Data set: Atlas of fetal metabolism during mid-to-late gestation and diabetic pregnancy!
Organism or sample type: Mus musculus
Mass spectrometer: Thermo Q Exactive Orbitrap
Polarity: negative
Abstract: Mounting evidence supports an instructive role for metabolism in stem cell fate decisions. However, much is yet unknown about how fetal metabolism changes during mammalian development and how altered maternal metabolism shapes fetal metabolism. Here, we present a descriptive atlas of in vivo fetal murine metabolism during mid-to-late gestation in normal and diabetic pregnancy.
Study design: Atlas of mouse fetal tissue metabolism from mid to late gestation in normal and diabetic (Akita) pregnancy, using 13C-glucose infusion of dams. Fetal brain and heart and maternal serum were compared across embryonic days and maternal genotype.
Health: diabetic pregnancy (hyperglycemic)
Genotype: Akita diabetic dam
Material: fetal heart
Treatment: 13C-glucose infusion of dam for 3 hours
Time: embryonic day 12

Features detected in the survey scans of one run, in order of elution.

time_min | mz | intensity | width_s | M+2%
4.26 | 107.0596 | 6.7e4 | 51 | -
4.26 | 92.0370 | 6.4e4 | 25 | -
4.26 | 90.0289 | 6.1e4 | 31 | -
4.26 | 236.0933 | 5.7e4 | 25 | -
4.26 | 201.0568 | 5.4e4 | 22 | -
4.26 | 90.0233 | 5.1e4 | 22 | -
4.26 | 150.0218 | 5.0e4 | 38 | -
4.26 | 338.0366 | 4.7e4 | 38 | -
4.26 | 174.0398 | 4.3e4 | 38 | -
4.26 | 448.1753 | 3.8e4 | 66 | -
4.26 | 166.0763 | 3.6e4 | 167 | -
4.26 | 279.0385 | 3.2e4 | 31 | -
4.26 | 198.0148 | 3.1e4 | 25 | -
4.26 | 232.9242 | 2.8e4 | 69 | -
4.26 | 178.0429 | 2.7e4 | 34 | -
4.26 | 110.0347 | 2.5e4 | 47 | -
4.26 | 300.1448 | 2.5e4 | 22 | -
4.26 | 177.0215 | 2.3e4 | 19 | -
4.26 | 260.1290 | 1.8e4 | 44 | -
4.31 | 233.0833 | 2.0e5 | 22 | -
4.31 | 359.1243 | 4.3e4 | 44 | -
4.31 | 404.1305 | 4.1e4 | 31 | -
4.31 | 263.1245 | 4.0e4 | 35 | -
4.31 | 204.0507 | 3.7e4 | 35 | -
4.31 | 263.0940 | 3.7e4 | 19 | -
4.31 | 460.1752 | 3.4e4 | 50 | -
4.31 | 291.9958 | 3.4e4 | 25 | -
4.31 | 346.1187 | 2.8e4 | 28 | -
4.31 | 93.0341 | 2.7e4 | 25 | -
4.31 | 179.0551 | 2.5e4 | 41 | -
4.31 | 187.0714 | 2.5e4 | 44 | -
4.31 | 162.0762 | 2.3e4 | 51 | -
4.31 | 375.1591 | 2.2e4 | 34 | -
4.31 | 133.0302 | 1.8e4 | 25 | -
4.31 | 145.0130 | 1.8e4 | 22 | -
4.36 | 170.9959 | 2.3e5 | 170 | -
4.36 | 162.0219 | 1.8e5 | 31 | -
4.36 | 154.0246 | 8.2e4 | 31 | -
4.36 | 157.0120 | 5.7e4 | 22 | -
4.36 | 270.9753 | 5.7e4 | 28 | -
4.36 | 137.0232 | 5.4e4 | 35 | -
4.36 | 350.1089 | 5.4e4 | 44 | -
4.36 | 238.0433 | 5.0e4 | 34 | -
4.36 | 180.0327 | 4.2e4 | 38 | -
4.36 | 328.0450 | 3.9e4 | 38 | -
4.36 | 193.0498 | 3.8e4 | 44 | -
4.36 | 413.1672 | 3.3e4 | 35 | -
4.36 | 409.1132 | 2.8e4 | 45 | -
4.36 | 192.9972 | 2.8e4 | 16 | -
4.36 | 103.0507 | 2.5e4 | 31 | -
4.36 | 142.0861 | 2.0e4 | 120 | -
4.36 | 254.1031 | 1.9e4 | 41 | -
4.42 | 189.0545 | 2.7e5 | 22 | -
4.42 | 89.0351 | 2.4e5 | 22 | -
4.42 | 224.0218 | 2.2e5 | 19 | -
4.42 | 193.0612 | 1.6e5 | 22 | -
4.42 | 288.9857 | 1.4e5 | 28 | -
4.42 | 92.0568 | 1.2e5 | 22 | -
4.42 | 222.0151 | 9.5e4 | 25 | -
4.42 | 174.0762 | 8.5e4 | 28 | -
4.42 | 192.0580 | 8.3e4 | 19 | -
4.42 | 232.0868 | 5.0e4 | 22 | -
4.42 | 243.1233 | 4.5e4 | 38 | -
4.42 | 115.0194 | 4.2e4 | 22 | -
4.42 | 154.9462 | 3.8e4 | 35 | -
4.42 | 287.9897 | 3.8e4 | 25 | -
4.42 | 227.0920 | 3.5e4 | 76 | -
4.42 | 166.0298 | 3.3e4 | 107 | -
4.42 | 213.1126 | 3.2e4 | 60 | -
4.42 | 382.0529 | 2.8e4 | 28 | -
4.42 | 217.0347 | 2.7e4 | 25 | -
4.42 | 244.1186 | 2.0e4 | 51 | -
4.47 | 172.9569 | 2.1e5 | 85 | -
4.47 | 226.0827 | 1.4e5 | 28 | -
4.47 | 172.0605 | 1.2e5 | 35 | -
4.47 | 182.9882 | 9.0e4 | 28 | -
4.47 | 115.0023 | 8.8e4 | 15 | -
4.47 | 223.0388 | 7.3e4 | 25 | -
4.47 | 130.0696 | 5.9e4 | 19 | -
4.47 | 178.0249 | 5.8e4 | 44 | -
4.47 | 219.0768 | 4.4e4 | 25 | -
4.47 | 126.0296 | 4.0e4 | 31 | -
4.47 | 159.0288 | 3.8e4 | 28 | -
4.47 | 304.0521 | 3.2e4 | 12 | -
4.47 | 231.1233 | 3.0e4 | 45 | -
4.47 | 224.0823 | 2.7e4 | 221 | -
4.47 | 235.1208 | 2.3e4 | 60 | -
4.47 | 175.0239 | 2.0e4 | 25 | -
4.47 | 161.0809 | 1.8e4 | 25 | -
4.47 | 282.2800 | 1.6e4 | 22 | -
4.52 | 176.0456 | 3.1e5 | 32 | -
4.52 | 100.9844 | 2.9e5 | 297 | -
4.52 | 144.9743 | 9.4e4 | 51 | -
4.52 | 193.0709 | 7.3e4 | 28 | -
4.52 | 92.0453 | 6.8e4 | 28 | -
4.52 | 149.0547 | 5.1e4 | 25 | -
4.52 | 286.0905 | 4.3e4 | 22 | -
4.52 | 339.0498 | 4.0e4 | 12 | -
4.52 | 166.0607 | 3.7e4 | 101 | -
4.52 | 181.0167 | 3.6e4 | 12 | -
